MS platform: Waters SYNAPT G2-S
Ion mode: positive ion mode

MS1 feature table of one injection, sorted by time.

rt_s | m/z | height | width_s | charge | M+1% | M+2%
312 | 207.098 | 3.5e2 | 64 | - | - | -
312 | 143.040 | 3.1e2 | 51 | - | - | -
312 | 283.223 | 2.5e2 | 28 | - | - | -
312 | 168.956 | 2.5e2 | 36 | - | - | -
316 | 161.096 | 1.2e3 | 16 | - | - | -
316 | 246.863 | 6.4e2 | 93 | - | - | -
316 | 192.940 | 4.5e2 | 56 | - | - | -
316 | 458.237 | 3.9e2 | 23 | - | - | -
316 | 307.860 | 3.4e2 | 60 | - | - | -
316 | 131.930 | 3.3e2 | 84 | - | - | -
316 | 122.020 | 3.2e2 | 45 | - | - | -
316 | 270.907 | 3.1e2 | 93 | - | - | -
316 | 192.930 | 3.0e2 | 28 | - | - | -
316 | 119.957 | 3.0e2 | 173 | - | - | -
316 | 154.975 | 2.7e2 | 36 | - | - | -
316 | 280.871 | 2.6e2 | 28 | - | - | -
316 | 234.883 | 1.8e2 | 28 | - | - | -
319 | 236.939 | 1.1e3 | 98 | - | - | -
319 | 699.378 | 9.4e2 | 36 | - | - | -
319 | 286.920 | 5.8e2 | 52 | - | - | -
319 | 184.885 | 4.2e2 | 33 | - | - | -
319 | 142.990 | 3.8e2 | 133 | - | - | -
319 | 133.975 | 3.7e2 | 93 | - | - | -
324 | 210.115 | 1.3e3 | 16 | - | - | -
324 | 208.944 | 1.0e3 | 105 | - | - | -
324 | 140.994 | 9.9e2 | 28 | - | - | -
324 | 241.886 | 5.8e2 | 40 | - | - | -
324 | 694.417 | 5.6e2 | 49 | - | - | -
324 | 187.126 | 5.6e2 | 45 | - | - | -
324 | 143.980 | 4.7e2 | 36 | - | - | -
324 | 122.965 | 3.7e2 | 36 | - | - | -
324 | 213.922 | 3.2e2 | 51 | - | - | -
324 | 141.071 | 3.0e2 | 32 | - | - | -
324 | 159.969 | 2.7e2 | 36 | - | - | -
324 | 267.135 | 2.4e2 | 33 | - | - | -
324 | 235.170 | 2.1e2 | 28 | - | - | -
327 | 613.339 | 1.3e3 | 16 | - | - | -
327 | 109.970 | 9.5e2 | 182 | - | - | -
327 | 525.286 | 6.8e2 | 16 | - | - | -
327 | 213.110 | 5.8e2 | 33 | - | - | -
327 | 131.974 | 4.9e2 | 33 | - | - | -
327 | 261.130 | 4.1e2 | 28 | - | - | -
327 | 195.121 | 3.3e2 | 81 | - | - | -
327 | 221.161 | 3.2e2 | 28 | - | - | -
327 | 357.842 | 2.7e2 | 41 | - | - | -
332 | 269.911 | 4.6e2 | 23 | - | - | -
332 | 263.901 | 3.9e2 | 40 | - | - | -
332 | 135.971 | 2.4e2 | 40 | - | - | -
332 | 282.905 | 2.4e2 | 49 | - | - | -
340 | 144.982 | 7.7e2 | 121 | - | - | -
340 | 288.922 | 6.9e2 | 161 | - | - | -
340 | 158.096 | 5.3e2 | 96 | - | - | -
344 | 140.989 | 4.9e2 | 37 | - | - | -
344 | 113.941 | 4.0e2 | 32 | - | - | -
344 | 177.958 | 3.8e2 | 80 | - | - | -
347 | 777.200 | 1.2e3 | 12 | - | - | -
347 | 156.042 | 1.1e3 | 218 | - | - | -
347 | 612.887 | 4.9e2 | 32 | - | - | -
347 | 301.141 | 4.9e2 | 32 | - | - | -
352 | 648.002 | 7.6e2 | 20 | - | - | -
352 | 202.107 | 5.8e2 | 20 | - | - | -
352 | 143.982 | 5.7e2 | 32 | - | - | -
352 | 143.094 | 5.1e2 | 25 | - | - | -
356 | 567.296 | 7.8e2 | 37 | - | - | -
356 | 220.934 | 5.5e2 | 126 | - | - | -
361 | 140.996 | 5.9e2 | 24 | - | - | -
369 | 273.167 | 1.1e3 | 20 | - | - | -
376 | 816.789 | 1.4e3 | 16 | - | - | -
381 | 185.115 | 1.5e3 | 50 | - | - | -
385 | 703.571 | 1.4e3 | 99 | - | - | -
398 | 807.571 | 9.9e2 | 38 | - | - | -
402 | 812.697 | 1.3e3 | 38 | - | - | -
402 | 102.013 | 1.2e3 | 50 | - | - | -
402 | 156.042 | 8.8e2 | 58 | - | - | -
410 | 811.596 | 9.8e2 | 22 | - | - | -
414 | 112.967 | 1.5e3 | 128 | - | - | -
414 | 399.768 | 8.0e2 | 66 | - | - | -
414 | 704.572 | 5.4e2 | 29 | - | - | -
419 | 847.919 | 1.1e3 | 29 | - | - | -
419 | 110.008 | 6.8e2 | 62 | - | - | -
423 | 755.369 | 1.6e3 | 58 | - | - | -
423 | 182.962 | 1.2e3 | 141 | - | - | -
423 | 109.970 | 9.5e2 | 112 | - | - | -
427 | 755.117 | 1.4e3 | 51 | - | - | -
427 | 220.111 | 6.1e2 | 37 | - | - | -
431 | 811.663 | 1.4e3 | 54 | - | - | -
431 | 720.359 | 1.1e3 | 29 | - | - | -
435 | 755.870 | 8.5e2 | 71 | - | - | -
435 | 219.058 | 5.3e2 | 20 | - | - | -
439 | 714.871 | 1.3e3 | 41 | - | - | -
439 | 194.118 | 1.2e3 | 104 | - | - | -
439 | 715.029 | 1.0e3 | 34 | - | - | -
443 | 192.138 | 1.4e3 | 17 | - | - | -
443 | 755.618 | 1.3e3 | 41 | - | - | -
443 | 811.604 | 1.2e3 | 82 | - | - | -
443 | 748.497 | 9.2e2 | 32 | - | - | -
443 | 275.160 | 6.4e2 | 29 | - | - | -
448 | 175.148 | 1.3e3 | 17 | - | - | -
448 | 138.972 | 5.2e2 | 75 | - | - | -
448 | 257.137 | 5.1e2 | 34 | - | - | -
451 | 789.617 | 1.0e3 | 37 | - | - | -
451 | 301.075 | 7.2e2 | 75 | - | - | -
456 | 108.962 | 8.8e2 | 112 | - | - | -
456 | 140.987 | 8.0e2 | 32 | - | - | -
456 | 434.304 | 7.2e2 | 32 | - | - | -
460 | 291.156 | 1.6e3 | 29 | - | - | -
460 | 263.162 | 9.4e2 | 53 | - | - | -
460 | 735.572 | 6.3e2 | 37 | - | - | -
463 | 213.889 | 1.3e3 | 124 | - | - | -
463 | 784.583 | 1.2e3 | 58 | - | - | -
463 | 140.962 | 6.0e2 | 61 | - | - | -
468 | 171.100 | 8.5e2 | 116 | - | - | -
468 | 275.162 | 8.5e2 | 66 | - | - | -
468 | 161.096 | 5.3e2 | 37 | - | - | -
468 | 385.832 | 4.8e2 | 32 | - | - | -
468 | 261.144 | 4.7e2 | 41 | - | - | -
472 | 122.964 | 1.2e3 | 140 | - | - | -
472 | 197.917 | 8.6e2 | 82 | - | - | -
472 | 220.112 | 5.2e2 | 53 | - | - | -
472 | 772.582 | 5.1e2 | 41 | - | - | -
472 | 225.911 | 4.5e2 | 41 | - | - | -
477 | 184.886 | 1.5e3 | 66 | - | - | -
477 | 137.965 | 1.3e3 | 150 | - | - | -
477 | 811.660 | 1.2e3 | 20 | - | - | -
477 | 156.890 | 8.2e2 | 78 | - | - | -
477 | 319.192 | 5.2e2 | 33 | - | - | -
480 | 809.597 | 7.2e2 | 33 | - | - | -
480 | 755.622 | 7.0e2 | 49 | - | - | -
480 | 463.296 | 5.7e2 | 41 | - | - | -
485 | 475.263 | 1.2e3 | 34 | - | - | -
485 | 134.068 | 1.1e3 | 29 | - | - | -
485 | 810.578 | 9.0e2 | 29 | - | - | -
485 | 101.958 | 8.9e2 | 133 | - | - | -
489 | 235.168 | 1.4e3 | 33 | - | - | -
489 | 293.172 | 1.0e3 | 42 | - | - | -
489 | 597.176 | 9.1e2 | 21 | - | - | -
489 | 125.963 | 7.2e2 | 45 | - | - | -
492 | 116.962 | 7.5e2 | 83 | - | - | -
492 | 583.320 | 6.7e2 | 37 | - | - | -
492 | 744.556 | 6.1e2 | 33 | - | - | -
492 | 807.569 | 6.0e2 | 37 | - | - | -
492 | 335.125 | 4.8e2 | 34 | - | - | -
492 | 242.884 | 4.8e2 | 37 | - | - | -
492 | 770.562 | 4.5e2 | 46 | - | - | -
497 | 259.167 | 1.1e3 | 34 | - | - | -
497 | 623.313 | 6.7e2 | 58 | - | - | -
497 | 280.098 | 4.4e2 | 25 | - | - | -
501 | 116.972 | 1.2e3 | 55 | - | - | -
501 | 135.970 | 7.9e2 | 80 | - | - | -
501 | 458.899 | 7.6e2 | 61 | - | - | -
501 | 277.215 | 7.2e2 | 29 | - | - | -
501 | 341.305 | 6.9e2 | 66 | - | - | -
501 | 258.912 | 4.3e2 | 33 | - | - | -
501 | 124.956 | 4.0e2 | 25 | - | - | -
506 | 119.957 | 8.0e2 | 111 | - | - | -
506 | 145.981 | 7.2e2 | 74 | - | - | -
506 | 429.313 | 6.1e2 | 38 | - | - | -
506 | 834.593 | 5.8e2 | 37 | - | - | -
506 | 101.011 | 4.9e2 | 29 | - | - | -
509 | 167.987 | 1.6e3 | 62 | - | - | -
509 | 291.192 | 1.4e3 | 29 | - | - | -
509 | 422.798 | 9.9e2 | 38 | - | - | -
509 | 385.292 | 7.1e2 | 45 | - | - | -
509 | 421.289 | 6.6e2 | 34 | - | - | -
514 | 244.885 | 1.2e3 | 74 | - | - | -
514 | 398.841 | 1.2e3 | 87 | - | - | -
514 | 104.954 | 1.1e3 | 45 | - | - | -
514 | 583.324 | 8.6e2 | 29 | - | - | -
514 | 776.554 | 8.6e2 | 50 | - | - | -
514 | 140.976 | 6.2e2 | 21 | - | - | -
514 | 230.142 | 5.9e2 | 45 | - | - | -
514 | 284.812 | 3.9e2 | 24 | - | - | -
518 | 329.208 | 1.4e3 | 12 | - | - | -
518 | 174.090 | 8.6e2 | 79 | - | - | -
518 | 321.203 | 6.5e2 | 29 | - | - | -
521 | 138.980 | 1.0e3 | 109 | - | - | -
521 | 384.326 | 7.6e2 | 29 | - | - | -
521 | 752.550 | 6.2e2 | 41 | - | - | -
526 | 133.975 | 1.5e3 | 75 | - | - | -
526 | 263.198 | 1.5e3 | 26 | - | - | -
526 | 245.100 | 6.5e2 | 24 | - | - | -
530 | 256.916 | 1.2e3 | 80 | - | - | -
530 | 254.042 | 6.3e2 | 34 | - | - | -
535 | 315.814 | 1.3e3 | 59 | - | - | -
535 | 385.832 | 1.2e3 | 29 | - | - | -
535 | 142.984 | 1.0e3 | 24 | - | - | -
535 | 508.382 | 9.0e2 | 17 | - | - | -
539 | 785.582 | 7.8e2 | 63 | - | - | -
547 | 184.888 | 1.6e3 | 71 | - | - | -
547 | 279.232 | 9.4e2 | 45 | - | - | -
603 | 750.554 | 1.6e3 | 46 | - | - | -
607 | 171.100 | 1.5e3 | 203 | - | - | -
607 | 237.026 | 1.4e3 | 46 | - | - | -
628 | 810.641 | 1.6e3 | 29 | - | - | -
628 | 744.544 | 1.4e3 | 33 | - | - | -
633 | 752.589 | 1.6e3 | 33 | - | - | -
636 | 714.471 | 1.4e3 | 21 | - | - | -
640 | 735.585 | 1.5e3 | 24 | - | - | -
640 | 737.552 | 1.5e3 | 24 | - | - | -
645 | 767.623 | 1.6e3 | 29 | - | - | -
